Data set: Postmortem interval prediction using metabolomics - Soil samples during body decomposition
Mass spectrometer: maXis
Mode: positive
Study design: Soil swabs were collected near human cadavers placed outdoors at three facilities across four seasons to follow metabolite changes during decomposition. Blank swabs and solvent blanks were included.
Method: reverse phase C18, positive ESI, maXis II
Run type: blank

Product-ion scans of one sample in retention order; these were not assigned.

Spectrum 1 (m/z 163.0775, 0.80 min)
strong (>30%): 105.0300 163.0750

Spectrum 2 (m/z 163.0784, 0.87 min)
strong (>30%): 100.9878 163.0780
medium (5-30%): 105.0316

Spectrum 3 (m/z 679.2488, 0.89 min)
strong (>30%): 337.1036 365.1371
medium (5-30%): 338.1056 366.1432
weak (<5%): 339.0912 367.1418

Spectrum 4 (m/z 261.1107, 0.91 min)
strong (>30%): 261.1145
medium (5-30%): 193.0923 227.1687
weak (<5%): 164.2128 218.0295

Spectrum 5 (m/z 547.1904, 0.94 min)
strong (>30%): 337.1053
medium (5-30%): 233.0116 233.0839 337.0372 338.0746 338.1049 365.1235
weak (<5%): 336.9979

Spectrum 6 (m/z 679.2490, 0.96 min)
strong (>30%): 337.1042 365.1392
medium (5-30%): 338.1032 366.1372
weak (<5%): 365.0618 367.1533

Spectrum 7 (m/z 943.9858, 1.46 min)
strong (>30%): 943.9990
medium (5-30%): 261.0960 312.9741 433.4811 902.0116
weak (<5%): 213.2402 346.9377 565.9416 587.8472 672.8937 769.9880 791.3117 884.7339 901.9070 902.9087

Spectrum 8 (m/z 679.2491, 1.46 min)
strong (>30%): 337.1031 365.1340
medium (5-30%): 338.1038 366.1333
weak (<5%): 366.0598

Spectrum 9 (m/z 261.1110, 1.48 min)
strong (>30%): 131.0094 189.9048 208.2230 253.0420

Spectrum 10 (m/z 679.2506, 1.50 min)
strong (>30%): 337.1060 365.1374
medium (5-30%): 338.0981 365.0399 366.1341
weak (<5%): 243.0973

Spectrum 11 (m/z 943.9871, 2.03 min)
strong (>30%): 943.9932
medium (5-30%): 321.0718 330.8530 337.1054 424.9291 459.0486 480.4789 482.4931 497.1584 518.9385 657.9636 899.9554 901.5109 942.1630
weak (<5%): 276.9019 355.4093 365.1405 520.9349 785.5662 844.3128 850.1196 938.9395

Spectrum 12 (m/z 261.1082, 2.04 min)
strong (>30%): 179.0137 197.0143 225.1328 237.0506

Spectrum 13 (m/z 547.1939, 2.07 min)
strong (>30%): 337.1015
medium (5-30%): 233.0790 336.9827 337.0331 338.1106
weak (<5%): 337.3381 339.0986

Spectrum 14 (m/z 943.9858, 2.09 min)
strong (>30%): 943.9972
medium (5-30%): 141.1252 321.9173 328.9726 337.1065 338.0961 388.9756 518.4462 572.9933 591.8990 599.1703 624.9937 626.9243 661.9785 664.3463 678.9594 770.8563 795.3961 904.3061 929.2003 941.9810
weak (<5%): 675.8846

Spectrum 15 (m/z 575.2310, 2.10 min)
strong (>30%): 261.1083 337.1003 365.1309
medium (5-30%): 233.0788 259.0969 284.1661 337.1956 338.1026 339.2215 357.2281 366.1134 367.0832 367.1352 395.2121 430.8462 434.3075 440.1200
weak (<5%): 339.1200 365.6566 558.0013

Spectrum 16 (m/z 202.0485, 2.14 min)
strong (>30%): 93.0711 119.0850 147.9509 183.0994
medium (5-30%): 151.8602

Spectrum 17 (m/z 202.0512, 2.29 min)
strong (>30%): 202.0497
medium (5-30%): 105.0337 121.0653 134.9765 183.1109

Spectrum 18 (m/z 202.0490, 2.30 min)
strong (>30%): 202.0482
medium (5-30%): 141.0475
weak (<5%): 162.7790

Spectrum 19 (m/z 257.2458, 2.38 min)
strong (>30%): 257.2490
medium (5-30%): 95.0901 117.0699 163.0122 163.0737 195.0709 207.1036 239.1296 241.1258 247.0832 250.9121
weak (<5%): 106.0370 180.1159

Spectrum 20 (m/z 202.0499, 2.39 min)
strong (>30%): 85.1005 87.0097 109.1009 135.0920 141.0522 155.0374 155.1263 162.0237 187.0996
medium (5-30%): 189.8027

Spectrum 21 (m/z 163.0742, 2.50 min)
strong (>30%): 163.0776
medium (5-30%): 104.9831 105.0333 139.9690
weak (<5%): 91.9708

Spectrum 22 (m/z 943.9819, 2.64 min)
strong (>30%): 247.0479 292.8401 294.8990 337.0972 384.9147 458.8844 492.9727 513.9527 632.6857 633.3116 636.0844 636.3433 657.9562 658.9774 663.1013 666.5144 676.6525 706.9344 901.9076 939.8896
medium (5-30%): 385.1718

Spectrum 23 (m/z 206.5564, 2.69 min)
strong (>30%): 105.0341 169.0522
medium (5-30%): 141.0900 144.0090 160.9847 161.9973 173.2247 182.9801 196.9924 200.9851

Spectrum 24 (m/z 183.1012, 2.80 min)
strong (>30%): 112.9541 139.1049 141.9527 142.9614 159.8892 159.9702 165.0992 177.9642 177.9839 180.0215

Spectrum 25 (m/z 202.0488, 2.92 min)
strong (>30%): 134.0055 200.0641

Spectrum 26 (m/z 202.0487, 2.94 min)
strong (>30%): 202.0482
medium (5-30%): 98.9939 113.0858 145.1033 158.9671 183.1109 194.0339

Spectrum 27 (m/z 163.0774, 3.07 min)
strong (>30%): 163.0774
medium (5-30%): 105.0294 105.0711 123.0532 145.0398
weak (<5%): 106.9648

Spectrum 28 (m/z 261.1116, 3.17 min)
strong (>30%): 261.1127
medium (5-30%): 233.0569

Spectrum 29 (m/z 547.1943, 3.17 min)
strong (>30%): 337.1051
medium (5-30%): 233.0802 234.0826 338.1132 339.1122
weak (<5%): 309.2603 337.0094

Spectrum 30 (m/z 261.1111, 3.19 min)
strong (>30%): 261.1137
weak (<5%): 187.0291 218.0769 227.1709 245.0994

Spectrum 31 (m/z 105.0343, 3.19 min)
strong (>30%): 105.0363
medium (5-30%): 105.0127

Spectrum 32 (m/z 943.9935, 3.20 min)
strong (>30%): 943.9901
medium (5-30%): 94.9998 249.9184 370.9172 375.9980 403.1715 424.9923 444.1070 477.0715 762.9769 770.0100 881.2004 901.9459 940.4238
weak (<5%): 365.1350 461.0937 565.9570 651.3163 790.0078 847.7083

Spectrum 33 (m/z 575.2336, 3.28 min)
strong (>30%): 337.1009 365.1356 366.1435
medium (5-30%): 233.0818 261.0996 263.1574 269.0784 311.1729 315.2056 338.0848 339.2089 366.1011 535.1276
weak (<5%): 268.1668 305.0161 341.0109 362.2141 366.4200 377.0908 539.1875 541.1794 573.3106

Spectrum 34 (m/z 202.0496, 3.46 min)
strong (>30%): 202.0495
medium (5-30%): 163.0477 178.9796 183.1380

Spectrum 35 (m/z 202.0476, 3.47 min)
strong (>30%): 202.0512
medium (5-30%): 87.0273 105.0304 141.0285 181.1555 183.1255 193.0048

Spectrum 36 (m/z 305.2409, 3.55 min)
strong (>30%): 80.9496 105.0374 155.0080 178.9967 196.9637 238.1492 239.0605 267.0383 280.9529 289.2352

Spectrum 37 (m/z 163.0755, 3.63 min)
strong (>30%): 105.0345 163.0785
medium (5-30%): 139.9831

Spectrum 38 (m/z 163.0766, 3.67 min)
strong (>30%): 105.0321 163.0766

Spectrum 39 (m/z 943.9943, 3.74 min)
strong (>30%): 943.9968
medium (5-30%): 257.9945 312.9373 337.0995 368.9655 371.0682 377.0532 391.4400 547.9614 557.1368 565.9822 631.0745 902.0338 917.2612 941.0005
weak (<5%): 399.1309 620.0274 658.9063 724.9502 807.2052 881.9742 901.5319

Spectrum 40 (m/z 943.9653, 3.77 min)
strong (>30%): 167.8953 301.1275 330.8920 339.2321 365.1382 397.0168 409.0557 416.9321 436.5247 447.0740 480.4910 583.0698 599.0420 630.0817 658.9756 663.3395 756.1582 829.4889 869.8776 902.0073 910.8403 920.0029

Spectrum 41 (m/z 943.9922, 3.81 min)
strong (>30%): 943.9960
medium (5-30%): 207.0196 320.9082 337.9807 405.0038 451.9996 453.9600 507.5789 530.8769 569.1219 591.8358 625.4526 631.1035 663.3488 921.7548 942.4332
weak (<5%): 203.2037 245.9293 562.0181 593.1490 759.1688 920.1479

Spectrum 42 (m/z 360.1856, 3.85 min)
strong (>30%): 105.0368 163.0764
medium (5-30%): 163.0462 164.0501 164.0830 245.1404 255.2223 275.1528 301.2101 339.2231 343.2326 358.1561
weak (<5%): 255.1300 262.1066 356.2709

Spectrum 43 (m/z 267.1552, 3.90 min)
strong (>30%): 116.9690 127.1075 134.0545 178.9972 184.1341 191.1316 223.1358 225.0614 231.0219 231.1411 247.2071 249.1584 265.1458
medium (5-30%): 138.0957 165.1601 243.0798

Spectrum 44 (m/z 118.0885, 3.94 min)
strong (>30%): 118.0796

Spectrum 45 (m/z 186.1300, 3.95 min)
strong (>30%): 163.1032 163.1158 181.1296 186.1332
medium (5-30%): 145.1056 146.9614 153.0182 155.9840 163.0618 163.9140 164.0862 167.0985 168.0989 182.1264

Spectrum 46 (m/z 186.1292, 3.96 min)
strong (>30%): 163.1167 186.1272
medium (5-30%): 145.0892 145.1046 163.0036 163.0909 167.0509 181.1106 181.1217 182.1151

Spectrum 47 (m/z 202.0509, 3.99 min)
strong (>30%): 202.0494
medium (5-30%): 97.1031 105.0284 111.0810 188.1310

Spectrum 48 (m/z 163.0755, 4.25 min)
strong (>30%): 105.0342 163.0775

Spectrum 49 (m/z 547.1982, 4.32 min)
strong (>30%): 337.1059
medium (5-30%): 233.0787 338.1116

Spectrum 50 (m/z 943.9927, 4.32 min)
strong (>30%): 943.9818
medium (5-30%): 123.0807 221.0595 283.1494 493.1152 546.9413 604.9898 668.1607 790.8505
weak (<5%): 337.1187 559.0127 598.8709 664.3899

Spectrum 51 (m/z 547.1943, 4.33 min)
strong (>30%): 337.1036
medium (5-30%): 233.0827 337.0335 338.1089
weak (<5%): 234.0743 338.0794

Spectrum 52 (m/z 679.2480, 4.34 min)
strong (>30%): 337.1036 365.1367
medium (5-30%): 338.1061 366.1398
weak (<5%): 367.1385

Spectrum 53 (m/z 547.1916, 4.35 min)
strong (>30%): 337.1035
medium (5-30%): 233.0789 338.1086 339.1085
weak (<5%): 234.0853 365.1492 374.9777

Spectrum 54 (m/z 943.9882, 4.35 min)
strong (>30%): 164.1144 194.1208 243.0441 255.0521 337.0723 337.1101 343.2263 365.1367 407.0491 424.5038 479.8476 497.8862 517.9445 550.3849 634.2698 637.8853 679.0110 723.1500 745.0198 784.0949
medium (5-30%): 728.1237 929.4971

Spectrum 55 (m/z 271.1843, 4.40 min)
strong (>30%): 149.0648 193.1425 211.2089 229.2021 236.8629 248.9921

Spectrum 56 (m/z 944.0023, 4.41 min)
strong (>30%): 943.9960
medium (5-30%): 330.8778 337.0779 351.2433 391.0938 427.0418 431.0937 466.0453 518.2031 617.0041 627.1912 635.0665 653.0337 933.5809 934.9048
weak (<5%): 314.2001 337.1248 404.2569 443.9077 551.4291 564.0373 648.3161

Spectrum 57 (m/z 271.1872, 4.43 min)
strong (>30%): 271.1903
medium (5-30%): 91.0564 105.0310 189.0267 208.9499 229.2263 248.9868

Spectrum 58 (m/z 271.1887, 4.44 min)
strong (>30%): 271.1890
medium (5-30%): 105.0362 124.0849 149.0657 201.0508 203.0442 222.9451 229.2180 237.1461 247.0739 253.0897
weak (<5%): 80.9455 195.1638

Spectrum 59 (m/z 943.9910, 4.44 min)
strong (>30%): 245.1285 337.0920 338.0930 376.9419 376.9814 411.0585 452.7827 509.0667 598.9319 607.9787 630.0808 635.0152 789.2876 924.0278 940.9264 941.5005
medium (5-30%): 601.5526 860.7333 938.5167

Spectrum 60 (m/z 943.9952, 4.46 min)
strong (>30%): 943.9984
medium (5-30%): 279.9683 360.9594 599.1951 634.3055 940.9947
weak (<5%): 233.0764 338.0909 376.2006 446.9698 464.1079 492.8214 493.1254 499.1481 519.1823 604.2636 623.4338 626.1501 628.9753 651.0759 663.3295 940.0305
